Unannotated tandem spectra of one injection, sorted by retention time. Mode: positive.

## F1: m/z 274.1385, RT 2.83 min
181.0468 (30), 197.0042 (62), 198.0942 (35), 212.9882 (29), 222.9759 (29), 225.9015 (42), 234.9549 (85), 238.0372 (29), 248.1367 (32), 248.9426 (28), 252.9579 (30), 255.0476 (100), 257.0571 (31), 257.9733 (52)

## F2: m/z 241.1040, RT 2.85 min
103.0518 (11), 114.0553 (12), 121.1020 (12), 135.0871 (12), 182.9412 (12), 185.9019 (15), 186.0825 (12), 203.9196 (11), 205.1580 (11), 205.9135 (11), 221.9245 (16), 222.0652 (12), 231.0373 (10), 241.1045 (100)

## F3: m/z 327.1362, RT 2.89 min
127.0067 (7), 233.0703 (19), 250.1001 (9), 251.0809 (18), 271.7599 (7), 277.0952 (25), 278.0965 (7), 303.1071 (8), 304.1331 (100), 304.1917 (8), 306.1487 (7), 308.9048 (15), 321.1323 (14), 325.1569 (9)

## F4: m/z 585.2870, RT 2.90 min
247.0978 (3), 293.1486 (3), 354.1227 (3), 382.1125 (4), 477.9683 (3), 490.5505 (3), 500.8792 (3), 502.2020 (3), 531.5356 (2), 538.6328 (3), 566.2476 (3), 578.2599 (3), 583.2928 (27), 585.2883 (100)

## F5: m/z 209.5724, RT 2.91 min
114.0533 (45), 128.9890 (100), 139.0541 (67), 143.9932 (55), 145.0170 (51), 162.0044 (29), 170.0099 (42), 170.9620 (44), 188.0254 (65), 188.1916 (21), 191.0462 (36), 201.9915 (17), 206.0316 (44), 207.0226 (28)

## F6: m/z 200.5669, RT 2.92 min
95.0849 (100), 97.1049 (54), 109.0997 (32), 114.0555 (77), 128.9875 (41), 164.9663 (36), 180.1354 (47), 181.1190 (26), 182.9804 (66), 183.1345 (55), 188.0165 (47), 192.9393 (69), 199.0181 (40), 199.0513 (33)

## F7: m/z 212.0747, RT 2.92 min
125.0960 (21), 146.0507 (32), 165.0070 (20), 170.0098 (26), 170.9619 (34), 178.0603 (21), 181.1367 (18), 185.0198 (27), 193.9770 (19), 194.9517 (18), 206.0342 (100), 206.9915 (23), 208.1299 (45), 210.0757 (25)

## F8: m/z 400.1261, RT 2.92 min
214.0731 (10), 214.1123 (6), 232.0851 (20), 265.1360 (10), 292.0831 (8), 301.9047 (6), 310.1000 (36), 311.1004 (9), 326.8590 (9), 328.1051 (85), 346.1210 (12), 382.1208 (11), 398.2205 (11), 400.1259 (100)

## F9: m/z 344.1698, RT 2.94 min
95.0875 (5), 114.0551 (6), 254.1387 (100), 255.1405 (18), 326.1574 (7), 344.1702 (24)

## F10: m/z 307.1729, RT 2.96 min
89.0602 (100), 133.0892 (27), 135.0953 (11), 166.0886 (23), 177.0658 (10), 177.1117 (35), 189.0451 (10), 219.0766 (12), 240.1129 (9), 263.1047 (16), 283.1726 (23), 297.8962 (16), 305.1546 (47), 307.1725 (35)

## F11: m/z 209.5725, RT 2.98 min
121.8435 (15), 146.9991 (60), 162.0062 (100), 164.9266 (80), 170.0124 (58), 181.0332 (51), 186.9333 (56), 188.0235 (40), 190.9692 (68), 194.9463 (82), 200.9464 (52), 201.9370 (91)

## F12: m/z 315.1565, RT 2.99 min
160.0913 (11), 215.0615 (13), 218.1033 (12), 229.0470 (16), 232.1291 (13), 257.8639 (15), 283.0688 (15), 290.1388 (11), 293.0829 (12), 293.1522 (16), 299.2328 (14), 303.1249 (12), 313.2081 (12), 315.1544 (100)

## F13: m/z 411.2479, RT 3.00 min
95.0869 (4), 114.0581 (4), 254.1389 (100), 255.1407 (19), 411.2498 (31)

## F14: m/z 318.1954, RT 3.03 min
89.0602 (88), 124.0857 (8), 133.0861 (100), 144.0654 (10), 155.0974 (10), 177.1124 (60), 178.1175 (7), 195.1201 (12), 199.1230 (7), 221.1370 (10), 260.9212 (7), 283.1740 (29), 299.9013 (12), 318.1920 (7)

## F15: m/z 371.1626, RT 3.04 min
145.0178 (4), 189.0441 (5), 207.0526 (15), 233.0692 (10), 251.0773 (7), 277.0956 (12), 303.1174 (4), 304.1296 (4), 337.1664 (9), 340.1719 (5), 348.1607 (100), 348.6617 (23), 349.1655 (13), 365.1521 (4)

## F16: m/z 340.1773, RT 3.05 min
123.0397 (4), 133.0842 (4), 154.0895 (3), 187.0740 (3), 205.1268 (4), 255.9087 (3), 264.9215 (4), 284.8977 (3), 295.1340 (3), 319.7130 (3), 321.0973 (3), 330.8924 (6), 338.1706 (4), 340.1799 (100)

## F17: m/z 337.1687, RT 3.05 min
89.0605 (14), 133.0888 (17), 150.0321 (9), 183.0819 (13), 232.1289 (12), 233.0702 (18), 241.1183 (10), 250.9209 (11), 277.0897 (21), 293.1457 (14), 300.8966 (11), 321.1211 (9), 330.1806 (9), 337.1711 (100)

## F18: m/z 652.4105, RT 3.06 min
311.9135 (38), 391.8686 (32), 428.8413 (31), 445.9409 (32), 490.1697 (31), 494.2838 (30), 510.9000 (34), 529.5886 (29), 537.4537 (40), 585.3143 (28), 600.2480 (38), 649.2188 (38), 650.3648 (42), 652.4024 (100)

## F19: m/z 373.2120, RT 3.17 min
89.0609 (57), 107.0711 (17), 133.0865 (100), 134.0885 (15), 144.0743 (16), 166.0856 (7), 177.1124 (52), 188.1016 (18), 199.1252 (9), 210.1165 (11), 221.1361 (13), 239.1392 (8), 283.1747 (33), 284.1772 (8)

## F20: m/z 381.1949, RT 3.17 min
89.0595 (8), 133.0877 (12), 166.0894 (5), 177.1101 (4), 189.0419 (4), 210.1148 (4), 233.0679 (9), 251.0735 (3), 262.1279 (3), 359.1810 (7), 359.6819 (5), 373.2107 (5), 373.7192 (3), 381.1952 (100)

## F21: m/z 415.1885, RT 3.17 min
171.0309 (10), 207.0528 (13), 233.0665 (10), 251.0818 (10), 259.0811 (8), 277.0983 (11), 348.1595 (22), 350.8762 (8), 381.1977 (16), 381.6963 (10), 386.8860 (9), 392.1873 (100), 392.6882 (59), 393.1908 (14)

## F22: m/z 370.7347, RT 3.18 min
89.0597 (100), 102.0661 (22), 133.0864 (90), 173.0855 (20), 177.1160 (29), 195.1233 (29), 210.1179 (24), 283.1674 (21), 338.9053 (20), 342.8724 (31), 347.1096 (21), 354.8881 (21), 362.2076 (30), 368.8841 (34)

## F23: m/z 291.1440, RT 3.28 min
89.0616 (5), 145.0142 (7), 157.0806 (12), 189.0465 (16), 207.0535 (11), 218.0979 (10), 233.0722 (18), 240.1148 (7), 251.0811 (18), 259.0828 (6), 262.1266 (14), 263.1724 (6), 277.0954 (16), 291.1432 (100)

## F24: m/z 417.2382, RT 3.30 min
89.0601 (100), 133.0840 (93), 144.0754 (28), 177.1128 (57), 210.1206 (29), 254.1423 (50), 277.0952 (35), 282.1324 (31), 310.0919 (34), 311.1386 (31), 322.3309 (30), 339.8789 (33), 361.8459 (29), 402.8420 (64)

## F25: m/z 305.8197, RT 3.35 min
177.9409 (81), 205.1379 (100), 207.1233 (57), 211.1276 (57), 213.9325 (62), 218.1477 (89), 235.1222 (77), 262.9596 (91), 267.9879 (75), 281.0402 (79), 284.1688 (71), 286.1015 (58), 287.1200 (59), 296.2253 (79)

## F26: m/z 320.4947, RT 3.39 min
133.1190 (41), 177.1594 (100), 193.9815 (59), 231.9541 (38), 233.1346 (62), 240.1750 (59), 255.1947 (44), 258.9783 (49), 272.9866 (51), 277.1650 (41), 277.1883 (41), 298.0492 (40), 310.6816 (39), 313.6802 (41)

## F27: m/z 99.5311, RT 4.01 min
79.0180 (73), 80.9965 (22), 88.0227 (100), 97.0299 (98)

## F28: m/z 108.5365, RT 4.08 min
78.0013 (90), 79.0175 (15), 89.9628 (46), 90.9447 (15), 96.0110 (100), 97.0271 (100), 100.0455 (35)

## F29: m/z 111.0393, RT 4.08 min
79.0480 (13), 88.0231 (100), 91.0261 (26), 97.0309 (77), 99.0146 (70), 100.0330 (46)

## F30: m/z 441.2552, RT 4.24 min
103.0741 (15), 117.0913 (10), 147.1014 (19), 162.9910 (9), 202.1172 (11), 213.0272 (8), 247.1146 (11), 253.1604 (9), 307.9600 (9), 384.8161 (9), 429.8162 (10), 438.2526 (10), 438.7733 (13), 441.2604 (100)

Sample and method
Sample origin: Homo sapiens
Instrument: maXis
Clinical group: healthy
Extract: ethanol-water 1:1
Method: C18 reverse phase, ESI positive, maXis
Material: facial skin swab
Dataset: Shiseido skin samples
Tags: skin, beauty products
